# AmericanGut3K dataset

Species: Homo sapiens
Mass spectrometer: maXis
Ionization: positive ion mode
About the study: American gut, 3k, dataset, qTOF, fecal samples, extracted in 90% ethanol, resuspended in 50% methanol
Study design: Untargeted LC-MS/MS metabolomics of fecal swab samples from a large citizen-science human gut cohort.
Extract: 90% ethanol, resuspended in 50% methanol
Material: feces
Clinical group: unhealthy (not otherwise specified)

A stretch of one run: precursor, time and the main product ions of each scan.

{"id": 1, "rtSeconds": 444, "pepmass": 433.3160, "mz": [83.0827, 98.9656, 98.9823, 168.0712, 171.1357, 229.0052, 255.2292, 256.2336, 267.1740, 283.2724, 291.2816, 374.2153, 415.3242, 417.3467], "rel_int": [6.3, 7.0, 39.4, 6.8, 5.2, 10.5, 100.0, 15.2, 10.5, 10.5, 7.6, 6.3, 6.1, 9.6]}

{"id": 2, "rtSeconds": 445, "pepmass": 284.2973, "mz": [97.0998, 112.1209, 177.1192, 191.0684, 242.2821, 267.2787, 284.2939], "rel_int": [6.8, 6.4, 6.6, 3.6, 10.9, 5.3, 100.0]}

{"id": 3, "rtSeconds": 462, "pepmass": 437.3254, "mz": [80.9758, 85.1004, 98.9825, 99.0075, 100.9864, 117.0003, 138.0564, 275.1557, 314.3897, 379.2059, 391.2463, 435.1853, 435.2777, 437.3239], "rel_int": [2.6, 3.2, 57.2, 2.7, 3.9, 3.9, 5.0, 2.7, 2.4, 2.7, 3.3, 2.8, 4.5, 100.0]}

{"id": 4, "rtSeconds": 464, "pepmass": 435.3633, "mz": [86.0949, 98.9833, 100.9923, 116.9948, 137.1342, 153.0884, 166.9814, 255.2234, 256.2384, 256.8168, 261.1858, 295.2588, 298.2805, 315.3021], "rel_int": [9.4, 100.0, 12.8, 9.1, 7.9, 7.0, 8.5, 12.2, 7.9, 7.9, 7.9, 7.9, 8.5, 7.9]}

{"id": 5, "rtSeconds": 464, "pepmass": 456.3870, "mz": [96.0854, 133.0808, 154.1211, 155.1302, 203.9376, 261.2566, 303.2737, 309.2789, 393.2899, 396.2524, 409.0155, 421.3606, 453.3015, 453.5206], "rel_int": [7.7, 9.4, 100.0, 15.7, 7.4, 7.1, 9.1, 39.1, 11.7, 7.7, 8.6, 10.3, 7.4, 7.1]}

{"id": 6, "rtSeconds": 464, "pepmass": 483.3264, "mz": [86.0576, 89.0582, 97.0951, 99.1148, 125.1009, 125.1164, 184.1367, 197.0893, 256.2633, 332.3147, 424.3555, 481.3508, 481.5255, 483.3308], "rel_int": [13.0, 5.6, 4.8, 4.2, 5.9, 4.5, 5.1, 4.1, 5.6, 4.8, 7.3, 100.0, 4.8, 36.5]}

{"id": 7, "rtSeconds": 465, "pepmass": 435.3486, "mz": [98.9832, 116.9968, 133.0874, 155.1466, 164.9797, 178.9977, 194.9962, 267.1685, 284.2676, 291.2180, 293.1954, 417.2762, 419.3265, 422.1009], "rel_int": [100.0, 11.7, 5.5, 4.5, 4.1, 5.3, 4.7, 4.1, 8.8, 5.7, 4.7, 3.9, 5.9, 5.1]}

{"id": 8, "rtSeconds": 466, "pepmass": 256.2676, "mz": [83.0855, 85.0988, 97.0979, 112.1115, 133.0880, 151.1456, 195.1335, 230.2504, 230.9509, 254.1131], "rel_int": [57.8, 35.5, 46.6, 57.8, 100.0, 55.5, 42.2, 46.6, 93.3, 40.0]}

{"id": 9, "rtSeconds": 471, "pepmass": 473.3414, "mz": [89.0596, 117.0899, 131.0696, 133.0856, 155.0989, 177.1121, 221.1384, 227.2091, 267.2696, 311.0878, 311.2945, 312.3008, 470.3591, 471.3422], "rel_int": [15.0, 8.0, 4.6, 22.7, 7.7, 12.3, 5.5, 4.1, 6.3, 4.3, 100.0, 17.3, 5.4, 6.5]}

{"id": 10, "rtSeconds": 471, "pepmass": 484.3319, "mz": [87.0388, 89.0580, 95.0827, 115.1166, 133.0869, 173.1516, 188.1067, 232.1293, 267.2708, 268.2718, 311.2952, 312.2967, 313.3004, 377.2135], "rel_int": [4.3, 4.9, 4.2, 4.0, 4.2, 5.4, 3.9, 6.3, 13.9, 4.5, 100.0, 21.0, 4.4, 4.0]}

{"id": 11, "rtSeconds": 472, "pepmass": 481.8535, "mz": [83.0847, 89.0581, 133.0840, 137.1329, 166.0904, 188.1060, 219.1220, 221.1368, 267.2710, 311.2954, 312.3000, 313.2955, 377.2111, 480.2965], "rel_int": [3.2, 8.5, 4.9, 3.0, 4.5, 4.8, 2.8, 4.0, 2.7, 100.0, 10.0, 4.5, 2.9, 10.3]}

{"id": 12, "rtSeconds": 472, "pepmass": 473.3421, "mz": [83.0848, 87.0438, 89.0587, 115.1091, 133.0852, 155.0991, 175.1396, 177.1103, 221.1394, 265.1645, 266.1650, 311.2942, 312.2975, 313.3019], "rel_int": [2.6, 3.4, 32.9, 5.7, 26.2, 3.0, 2.6, 16.3, 5.9, 2.8, 2.4, 100.0, 24.0, 6.3]}

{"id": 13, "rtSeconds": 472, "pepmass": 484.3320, "mz": [85.1007, 95.0793, 97.0964, 109.1026, 133.0854, 144.0767, 173.1523, 188.1068, 210.1189, 267.2677, 311.2949, 312.2971, 481.2623, 481.3508], "rel_int": [9.5, 3.8, 3.9, 5.5, 8.9, 4.7, 6.5, 4.4, 6.4, 7.6, 100.0, 21.0, 4.5, 6.2]}

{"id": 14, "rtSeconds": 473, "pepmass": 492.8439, "mz": [89.0578, 133.0862, 144.9559, 155.0983, 177.1139, 193.2009, 199.1246, 221.1387, 239.1570, 267.2688, 311.2950, 312.2971, 313.2986, 371.2386], "rel_int": [7.8, 19.0, 2.4, 2.5, 12.9, 2.4, 2.4, 6.9, 2.7, 6.4, 100.0, 10.3, 4.0, 3.2]}

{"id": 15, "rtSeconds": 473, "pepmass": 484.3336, "mz": [89.0577, 109.1006, 123.1132, 133.0867, 137.1292, 144.0778, 188.1057, 210.1212, 267.2662, 311.2946, 312.3016, 333.1879, 351.2057, 464.4011], "rel_int": [9.3, 3.6, 3.8, 5.2, 4.0, 5.3, 6.2, 3.9, 5.9, 100.0, 20.4, 4.2, 5.3, 5.8]}

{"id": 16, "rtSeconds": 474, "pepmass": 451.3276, "mz": [81.0676, 83.0828, 89.0577, 124.0778, 125.1295, 133.0856, 177.1113, 201.0437, 227.1977, 283.1653, 309.1252, 311.2938, 312.3009, 327.2111], "rel_int": [5.5, 8.4, 33.8, 4.5, 4.7, 34.4, 10.0, 4.7, 4.0, 4.7, 4.7, 100.0, 32.4, 4.2]}

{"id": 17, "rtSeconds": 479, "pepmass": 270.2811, "mz": [93.0720, 158.1443, 186.1826, 226.2480, 252.1928, 270.2818], "rel_int": [6.5, 4.8, 4.4, 4.1, 5.4, 100.0]}

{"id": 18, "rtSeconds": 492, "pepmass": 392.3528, "mz": [78.9075, 81.0680, 89.0571, 111.1144, 137.0913, 138.1011, 149.1368, 154.1227, 155.1270, 166.1167, 201.1278, 266.2442, 373.2810, 392.3556], "rel_int": [4.0, 4.8, 3.0, 5.1, 2.9, 3.5, 8.1, 30.4, 6.1, 7.2, 3.0, 3.3, 3.9, 100.0]}

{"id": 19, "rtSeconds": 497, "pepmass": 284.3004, "mz": [83.0857, 95.0859, 133.0809, 214.2098, 214.8732, 241.1076, 251.1507, 266.2080, 282.2781], "rel_int": [100.0, 51.3, 71.8, 89.8, 51.3, 46.2, 41.0, 79.5, 61.5]}

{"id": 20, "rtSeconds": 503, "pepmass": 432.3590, "mz": [98.9829, 109.0995, 123.1132, 151.0750, 152.0821, 157.1213, 164.0857, 165.0612, 165.1639, 189.0897, 191.1050, 192.1112, 414.3520, 432.3575], "rel_int": [100.0, 13.4, 7.7, 12.9, 12.7, 8.0, 25.3, 7.3, 7.5, 8.7, 64.3, 11.7, 8.9, 66.7]}

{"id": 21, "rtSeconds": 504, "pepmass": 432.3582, "mz": [98.9834, 116.9936, 123.1257, 151.0738, 152.0571, 164.0808, 165.0593, 175.1122, 176.0809, 189.0961, 191.1071, 192.1079, 198.9901, 432.3601], "rel_int": [100.0, 6.0, 5.8, 26.1, 6.0, 12.3, 5.7, 5.2, 8.5, 13.9, 85.7, 8.9, 4.9, 78.2]}

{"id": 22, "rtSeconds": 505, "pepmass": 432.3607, "mz": [98.9831, 109.1000, 110.1084, 116.9876, 150.0500, 151.0739, 151.9652, 152.0850, 153.0854, 167.0697, 191.1076, 296.7975, 351.7771, 432.3658], "rel_int": [100.0, 10.9, 9.4, 12.4, 7.9, 11.4, 8.7, 12.7, 8.4, 10.4, 40.7, 7.7, 7.7, 34.5]}

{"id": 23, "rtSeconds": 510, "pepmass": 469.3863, "mz": [83.0674, 132.1079, 136.1193, 196.1114, 229.0435, 423.9091, 426.4055, 466.4615, 466.5340, 467.1124, 467.2859, 467.3334, 467.5430, 469.3880], "rel_int": [3.4, 2.7, 2.7, 3.0, 2.4, 2.5, 2.5, 2.4, 23.1, 3.1, 2.4, 16.0, 10.7, 100.0]}

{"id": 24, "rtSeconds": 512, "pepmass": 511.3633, "mz": [96.0737, 97.1045, 108.0884, 148.1259, 158.9469, 175.1488, 233.1841, 256.2624, 449.7734, 508.5474, 509.3149, 509.3736, 509.5566, 511.3599], "rel_int": [5.0, 6.6, 9.8, 6.3, 6.3, 7.0, 9.3, 6.0, 5.5, 51.3, 19.1, 9.0, 15.0, 100.0]}

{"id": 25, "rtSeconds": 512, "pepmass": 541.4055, "mz": [117.0887, 281.2913, 282.2996, 283.2609, 291.1747, 355.0717, 371.1726, 375.2124, 438.2769, 447.8323, 503.4466, 538.5403, 539.4114, 541.4059], "rel_int": [4.2, 6.8, 8.6, 5.3, 4.1, 5.8, 4.2, 5.2, 4.2, 4.6, 5.3, 7.3, 7.6, 100.0]}

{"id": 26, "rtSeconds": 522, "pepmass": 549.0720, "mz": [117.0908, 118.0930, 146.1122, 157.1305, 175.1329, 176.1370, 204.1516, 206.1408, 233.1708, 267.2452, 291.2178, 296.2571, 313.3165, 547.3759], "rel_int": [64.5, 15.6, 26.8, 21.5, 100.0, 15.3, 22.1, 15.3, 22.1, 14.0, 21.8, 13.1, 13.4, 17.1]}

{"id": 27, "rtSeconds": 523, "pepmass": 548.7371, "mz": [99.0792, 101.0978, 115.0724, 117.0897, 118.0954, 146.1136, 175.1041, 175.1340, 199.1695, 204.1520, 233.1744, 291.2220, 311.2918, 349.2619], "rel_int": [14.7, 6.9, 7.1, 100.0, 13.2, 34.0, 7.8, 74.7, 26.8, 18.5, 24.6, 6.6, 7.8, 8.4]}

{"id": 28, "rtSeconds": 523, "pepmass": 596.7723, "mz": [81.0299, 86.0582, 87.0423, 117.0885, 118.0920, 131.0982, 144.1002, 175.1293, 202.1408, 233.1750, 309.2852, 310.3111, 314.2090, 594.6054], "rel_int": [48.0, 100.0, 72.6, 46.3, 33.7, 84.6, 69.1, 49.7, 28.6, 96.6, 37.7, 89.2, 27.4, 34.9]}

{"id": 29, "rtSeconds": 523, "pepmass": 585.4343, "mz": [99.0769, 117.0515, 117.0912, 147.0946, 175.1281, 279.2692, 391.3752, 403.3944, 456.3359, 465.3065, 465.3951, 552.4957, 558.0065, 585.4319], "rel_int": [8.1, 21.7, 11.1, 8.6, 12.9, 8.1, 9.9, 7.6, 8.1, 9.1, 9.6, 7.6, 7.8, 100.0]}

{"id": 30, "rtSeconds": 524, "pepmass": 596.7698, "mz": [86.0579, 87.0428, 99.0782, 117.0520, 117.0911, 144.1002, 155.0998, 160.1278, 175.1328, 227.2012, 233.1454, 233.1719, 310.3094, 311.3009], "rel_int": [68.1, 14.0, 41.2, 16.8, 100.0, 28.0, 17.6, 14.7, 68.5, 45.2, 22.2, 19.7, 54.1, 25.4]}
